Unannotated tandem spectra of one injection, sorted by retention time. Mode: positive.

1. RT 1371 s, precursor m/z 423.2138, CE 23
- MID [5–25 %]: 84.0917,126.1660,150.1963
- HIGH [25–60 %]: 202.0779
- TOP [> 60 %]: 423.2134

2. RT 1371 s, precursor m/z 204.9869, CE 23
- MID [5–25 %]: 54.9581,68.0508,88.9780,129.0870
- TOP [> 60 %]: 202.0773,204.9868

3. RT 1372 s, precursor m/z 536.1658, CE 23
- MID [5–25 %]: 246.7994,281.0529,317.2145
- HIGH [25–60 %]: 415.0352,503.1073
- TOP [> 60 %]: 202.0777,299.0607

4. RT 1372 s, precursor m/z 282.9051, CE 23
- MID [5–25 %]: 71.0187,116.9586,216.2711
- TOP [> 60 %]: 202.0781

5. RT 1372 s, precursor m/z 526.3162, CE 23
- MID [5–25 %]: 63.9404,187.0060,228.0106,231.1098,458.9499
- TOP [> 60 %]: 202.0774

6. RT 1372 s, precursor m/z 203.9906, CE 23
- MID [5–25 %]: 84.9595,181.8896
- TOP [> 60 %]: 202.0777,203.9904

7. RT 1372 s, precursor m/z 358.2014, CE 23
- MID [5–25 %]: 93.8890,109.9389,110.8780
- TOP [> 60 %]: 202.0776

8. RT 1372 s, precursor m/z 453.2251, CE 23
- MID [5–25 %]: 59.0535,80.0160,117.0450,117.1579,117.8424,145.0385,150.8901,150.8989,245.7407,301.8875
- HIGH [25–60 %]: 453.2244
- TOP [> 60 %]: 202.0776

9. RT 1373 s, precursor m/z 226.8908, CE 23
- MID [5–25 %]: 53.9495,64.0469,112.9870,148.0003,199.8674,203.0816
- HIGH [25–60 %]: 90.9765,226.8912
- TOP [> 60 %]: 202.0776

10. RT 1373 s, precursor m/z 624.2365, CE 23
- MID [5–25 %]: 102.8688,209.1936
- HIGH [25–60 %]: 295.1022
- TOP [> 60 %]: 202.0776

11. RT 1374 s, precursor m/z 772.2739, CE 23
- MID [5–25 %]: 130.0110,140.8262,151.1829,184.0736,193.1219,306.9706,427.4159
- TOP [> 60 %]: 202.0774

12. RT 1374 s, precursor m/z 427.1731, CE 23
- MID [5–25 %]: 82.9276,83.8852,122.1267,125.1343,258.8805,277.0939,287.9354,354.7321,391.3575
- TOP [> 60 %]: 202.0775,427.1719

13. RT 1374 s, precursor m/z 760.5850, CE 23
- MID [5–25 %]: 203.0815,221.0849,239.0949,342.0176,356.0703,357.0687,359.0280,360.0295,361.0261,415.0370,416.0359,429.0892,432.0852,503.1069,504.1076,506.1054,760.5845
- HIGH [25–60 %]: 202.0782,281.0516,300.0616,301.0580,355.0704,417.0354,430.0897,431.0848,505.1042
- TOP [> 60 %]: 184.0732,299.0617

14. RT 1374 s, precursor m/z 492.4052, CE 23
- MID [5–25 %]: 58.0226,87.0074,221.9305,488.3318
- TOP [> 60 %]: 202.0774

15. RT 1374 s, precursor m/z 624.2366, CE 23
- MID [5–25 %]: 70.9621,84.4061,86.5244,87.4472,89.6160,103.2508,110.8222,136.4803,136.5293,351.1731
- TOP [> 60 %]: 202.0777

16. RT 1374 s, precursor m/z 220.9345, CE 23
- MID [5–25 %]: 61.9316,72.0318,165.0551
- HIGH [25–60 %]: 90.9767,203.0822
- TOP [> 60 %]: 202.0780

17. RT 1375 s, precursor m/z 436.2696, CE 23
- HIGH [25–60 %]: 82.0827,92.8719,134.9387,186.0263,423.3526
- TOP [> 60 %]: 202.0779

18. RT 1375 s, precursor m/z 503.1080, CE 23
- MID [5–25 %]: 59.9529,120.8972,274.1183,281.0531
- HIGH [25–60 %]: 149.0447,415.0353
- TOP [> 60 %]: 202.0773,299.0614

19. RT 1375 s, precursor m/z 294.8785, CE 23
- MID [5–25 %]: 104.9166
- HIGH [25–60 %]: 143.0818
- TOP [> 60 %]: 164.9203,202.0777

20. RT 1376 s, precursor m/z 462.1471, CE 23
- MID [5–25 %]: 122.0771,202.0406,355.4142,414.3756
- TOP [> 60 %]: 202.0775

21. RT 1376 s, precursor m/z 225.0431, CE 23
- MID [5–25 %]: 88.0256,143.9815,152.8869,203.0820
- TOP [> 60 %]: 202.0774,225.0430

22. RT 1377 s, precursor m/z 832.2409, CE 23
- MID [5–25 %]: 187.0190,221.0847,239.0951,281.0511,412.1862,415.0389,429.0889,429.2479,489.0565,521.3988,814.7399
- HIGH [25–60 %]: 202.0777,299.0616
- TOP [> 60 %]: 355.0701

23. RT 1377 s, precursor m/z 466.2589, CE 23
- MID [5–25 %]: 51.0894,75.1503,79.7729,81.1606,82.2642,130.2002,195.1111,240.4822,289.9297,315.6517
- TOP [> 60 %]: 202.0778

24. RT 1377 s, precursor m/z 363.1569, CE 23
- MID [5–25 %]: 65.0409,170.1729,203.0812,203.9160
- HIGH [25–60 %]: 294.8789
- TOP [> 60 %]: 202.0779,363.1565

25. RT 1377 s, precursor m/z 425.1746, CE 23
- MID [5–25 %]: 109.9569,127.0077,176.7888,184.9055,226.0152,270.7582,311.3312
- TOP [> 60 %]: 202.0776,425.1747

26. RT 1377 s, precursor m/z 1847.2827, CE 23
- MID [5–25 %]: 191.3332,527.4008,1145.3619,1627.6266
- HIGH [25–60 %]: 150.3730,170.3224,959.2312,1713.0698
- TOP [> 60 %]: 202.0780

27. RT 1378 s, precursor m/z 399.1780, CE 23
- LOW [≤ 5 %]: 81.0211,91.0978,91.8942,106.8589,126.9188,203.0825
- MID [5–25 %]: 202.0775
- TOP [> 60 %]: 399.1774

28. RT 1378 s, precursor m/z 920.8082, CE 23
- MID [5–25 %]: 520.1055
- HIGH [25–60 %]: 164.9215,325.1136,403.2255,749.2048
- TOP [> 60 %]: 202.0779

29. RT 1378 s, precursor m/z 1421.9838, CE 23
- MID [5–25 %]: 163.0638,235.8176,367.2901
- TOP [> 60 %]: 202.0780,1421.9819

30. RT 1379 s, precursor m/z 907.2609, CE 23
- MID [5–25 %]: 203.0810,223.0399,261.1219,382.6562,430.0907,443.1937,618.8087,622.3574
- HIGH [25–60 %]: 429.0896
- TOP [> 60 %]: 202.0778

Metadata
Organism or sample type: Homo sapiens
Acquired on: Thermo Orbitrap Exploris 240
Time: 24 hours post infection
Material: cultured fibroblast cells
Treatment: HCMV infection (TB40/E-GFP)
Strain: HFF-hTERT fibroblasts
This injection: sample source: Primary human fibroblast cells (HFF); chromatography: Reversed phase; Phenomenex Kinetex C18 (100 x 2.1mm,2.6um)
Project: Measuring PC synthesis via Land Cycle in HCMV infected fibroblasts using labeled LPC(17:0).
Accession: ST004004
